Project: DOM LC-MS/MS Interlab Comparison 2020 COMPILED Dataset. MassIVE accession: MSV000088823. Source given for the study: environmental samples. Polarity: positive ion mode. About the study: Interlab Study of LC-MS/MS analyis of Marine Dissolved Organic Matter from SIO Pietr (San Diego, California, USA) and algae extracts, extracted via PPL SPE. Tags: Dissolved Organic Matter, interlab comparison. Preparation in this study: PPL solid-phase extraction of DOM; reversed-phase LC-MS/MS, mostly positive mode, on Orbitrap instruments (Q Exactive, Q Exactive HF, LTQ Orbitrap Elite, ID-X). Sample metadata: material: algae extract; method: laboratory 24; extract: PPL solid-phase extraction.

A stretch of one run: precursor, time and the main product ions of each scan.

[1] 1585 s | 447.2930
130.0767[5],
149.0235[12],
203.1546[5],
217.2202[13],
217.2329[12],
304.1596[6],
447.2931[100]

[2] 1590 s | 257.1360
62.0119[3],
73.9157[3],
98.9151[3],
137.8356[3],
252.1344[3],
257.1363[100]

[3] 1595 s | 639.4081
72.0901[5],
85.9090[5],
121.8605[5],
195.8162[5],
240.7919[5],
383.1671[9],
497.3081[17],
552.2748[6],
598.9839[5],
639.4083[100]

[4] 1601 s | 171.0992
69.0702[3],
72.0446[5],
83.0856[4],
83.9740[3],
89.0710[6],
107.0855[3],
111.0809[4],
153.0915[4],
154.0859[4],
171.0993[100]

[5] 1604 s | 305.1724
168.1481[4],
255.8157[5],
269.0768[4],
305.1731[100]

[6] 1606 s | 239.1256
71.9807[22],
86.9397[19],
107.1375[17],
116.9575[19],
155.1944[25],
217.8660[23],
239.1256[100]

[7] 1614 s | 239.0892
106.8628[7],
239.0898[100]

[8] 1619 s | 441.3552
137.8644[5],
149.9026[6],
159.0654[12],
162.8681[6],
188.8289[5],
216.1261[5],
248.8802[6],
266.2890[5],
337.2350[6],
441.3551[100]

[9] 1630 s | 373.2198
137.9139[6],
178.1407[7],
202.2564[7],
328.1456[6],
373.2198[100]

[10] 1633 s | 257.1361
63.9218[4],
109.1208[5],
257.1363[100]

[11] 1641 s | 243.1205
181.9883[5],
217.9451[18],
243.1207[100]

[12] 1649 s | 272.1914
51.9014[3],
108.9341[5],
203.0295[4],
272.1914[100]

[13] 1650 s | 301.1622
50.9985[6],
75.9670[7],
77.0227[7],
90.0114[6],
140.9737[7],
180.0931[8],
199.7823[8],
282.7625[7],
301.1626[100]

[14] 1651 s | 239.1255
65.0166[24],
79.9556[26],
224.0527[30],
226.8439[25],
239.1254[100]

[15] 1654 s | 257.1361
69.0801[3],
72.0217[3],
200.1796[3],
213.8330[4],
257.1364[100]

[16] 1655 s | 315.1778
187.2392[3],
315.1779[100]

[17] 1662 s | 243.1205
66.9542[6],
89.9874[6],
168.0257[6],
217.9500[18],
243.1208[100]

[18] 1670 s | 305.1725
122.9071[6],
186.9524[6],
257.9956[6],
305.1729[100]

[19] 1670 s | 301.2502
107.1225[74],
148.8594[93],
193.0554[81],
197.9213[100]

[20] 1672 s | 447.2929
130.0965[4],
149.0234[10],
189.9243[5],
304.1628[5],
429.0443[5],
447.2933[100]

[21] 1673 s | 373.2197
76.9897[4],
97.0519[4],
205.8005[4],
373.2198[100]

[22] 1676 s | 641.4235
120.9684[4],
127.8663[3],
162.0513[3],
337.7260[4],
385.1832[11],
417.4894[4],
497.3088[17],
641.4239[100]

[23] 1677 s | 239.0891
90.9078[6],
164.8613[6],
170.1257[6],
239.0901[100]

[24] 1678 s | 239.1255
57.8896[25],
57.8912[28],
100.9209[33],
112.0958[27],
131.9193[31],
203.2563[36],
217.8019[27],
239.1258[100]

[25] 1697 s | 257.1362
100.9904[3],
107.9981[3],
150.0728[3],
242.2871[3],
257.1362[100]

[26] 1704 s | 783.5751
144.9386[5],
158.1312[5],
193.1493[5],
216.2286[16],
216.2408[7],
218.2560[5],
244.1069[5],
393.2982[100],
413.2670[44],
655.0327[5]

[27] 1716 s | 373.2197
59.0577[3],
74.9232[4],
110.9865[4],
129.8674[4],
152.8814[4],
169.2054[4],
184.9845[5],
238.7635[4],
310.2230[4],
373.2198[100]

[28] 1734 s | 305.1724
55.8985[5],
64.9325[5],
69.0305[7],
72.8954[5],
115.1266[7],
139.0554[6],
179.0114[7],
194.8254[7],
207.0215[7],
305.1730[100]

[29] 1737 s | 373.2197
54.9480[3],
168.9397[4],
190.1815[6],
373.2197[100]

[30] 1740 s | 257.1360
111.9837[3],
149.8326[4],
225.0697[3],
257.1363[100]

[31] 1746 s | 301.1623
51.0126[6],
61.9135[7],
91.9760[8],
154.9790[7],
164.1123[8],
219.1219[15],
301.1624[100]

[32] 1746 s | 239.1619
72.9086[21],
134.8254[22],
159.0627[25],
215.2428[25],
239.1626[100]

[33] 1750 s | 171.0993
69.0701[4],
72.0446[3],
77.9287[3],
89.0711[3],
111.0805[5],
125.0963[6],
125.1324[3],
135.1172[3],
153.0912[6],
171.0994[100]

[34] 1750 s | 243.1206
57.9161[4],
68.0071[4],
89.8798[4],
95.0393[5],
201.1377[5],
217.9436[13],
243.1208[100]

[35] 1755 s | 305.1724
220.0223[11],
305.1735[100]

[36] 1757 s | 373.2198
163.9986[4],
215.7469[24],
326.3903[4],
373.2198[100]

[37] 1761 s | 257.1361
59.9707[3],
113.8520[3],
150.8311[3],
173.8317[3],
231.1746[3],
257.1363[100]

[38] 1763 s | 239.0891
54.9408[5],
134.0832[7],
188.1877[6],
190.0287[6],
239.0903[100]

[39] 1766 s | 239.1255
71.9464[20],
89.8611[23],
129.1023[23],
186.2091[23],
219.2653[21],
239.1255[100]

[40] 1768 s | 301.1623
71.8772[7],
104.9027[7],
202.8451[7],
219.0560[10],
219.1195[20],
246.1118[7],
265.2413[7],
301.1622[100]

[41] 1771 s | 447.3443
108.0577[15],
149.0236[40],
262.0003[17],
410.1668[17],
437.1802[16],
447.3428[100]

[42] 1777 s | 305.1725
71.0829[5],
218.0373[13],
218.0483[5],
253.0709[5],
305.1731[100]

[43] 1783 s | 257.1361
81.9256[3],
93.8764[3],
103.9021[3],
173.9066[3],
247.8370[3],
257.1363[100]

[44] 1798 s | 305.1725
80.9608[4],
83.8759[5],
210.9402[5],
305.1730[100]

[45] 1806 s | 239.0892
91.0304[6],
133.9535[6],
195.8105[5],
217.1747[13],
229.7883[7],
239.0899[100]

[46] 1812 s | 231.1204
81.8674[6],
100.1024[6],
117.9373[6],
150.1873[8],
231.1210[100]

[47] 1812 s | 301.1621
68.9765[5],
139.0446[6],
149.1017[6],
153.0332[6],
191.9702[6],
301.1622[100]

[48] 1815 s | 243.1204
153.0859[5],
169.1025[4],
217.9302[13],
243.1208[100]

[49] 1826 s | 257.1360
57.0875[3],
104.9950[4],
137.1269[4],
151.0486[3],
172.1834[3],
189.1279[3],
241.9671[4],
248.1654[3],
257.1363[100]

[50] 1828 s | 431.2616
67.0595[6],
81.0426[6],
101.0641[6],
217.1214[27],
291.2030[7],
412.0234[8],
431.2621[100]

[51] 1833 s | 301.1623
53.0468[6],
188.2428[6],
301.1624[100]

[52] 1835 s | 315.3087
57.0702[43],
69.0700[41],
97.1012[53],
121.1010[45],
135.1167[45],
149.1325[44],
170.9574[40],
216.2058[44],
247.2424[100],
265.2529[88]

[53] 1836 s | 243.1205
63.0284[5],
170.0902[4],
219.0305[12],
243.1209[100]

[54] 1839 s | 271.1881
55.9406[1],
57.0702[1],
71.0857[1],
85.1222[1],
95.0855[1],
103.0754[2],
171.0636[1],
204.2257[1],
215.2146[1],
271.1882[100]

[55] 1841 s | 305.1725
143.0116[4],
178.9180[5],
219.8679[10],
272.1304[4],
305.1731[100]

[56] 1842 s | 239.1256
86.9273[24],
191.1575[29],
239.1264[100]

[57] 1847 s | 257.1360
54.9360[3],
58.0761[3],
64.9694[3],
189.0482[4],
225.1225[3],
257.1362[100]

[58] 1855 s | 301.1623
122.9451[5],
126.0325[7],
183.1061[6],
255.1572[9],
301.1625[100]

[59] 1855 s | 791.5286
114.0558[4],
123.0007[4],
158.9287[5],
217.0132[16],
304.1818[6],
313.2733[6],
497.3088[13],
533.5994[4],
535.2876[7],
791.5286[100]

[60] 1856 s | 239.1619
193.2289[32],
199.1055[35],
239.1621[100]
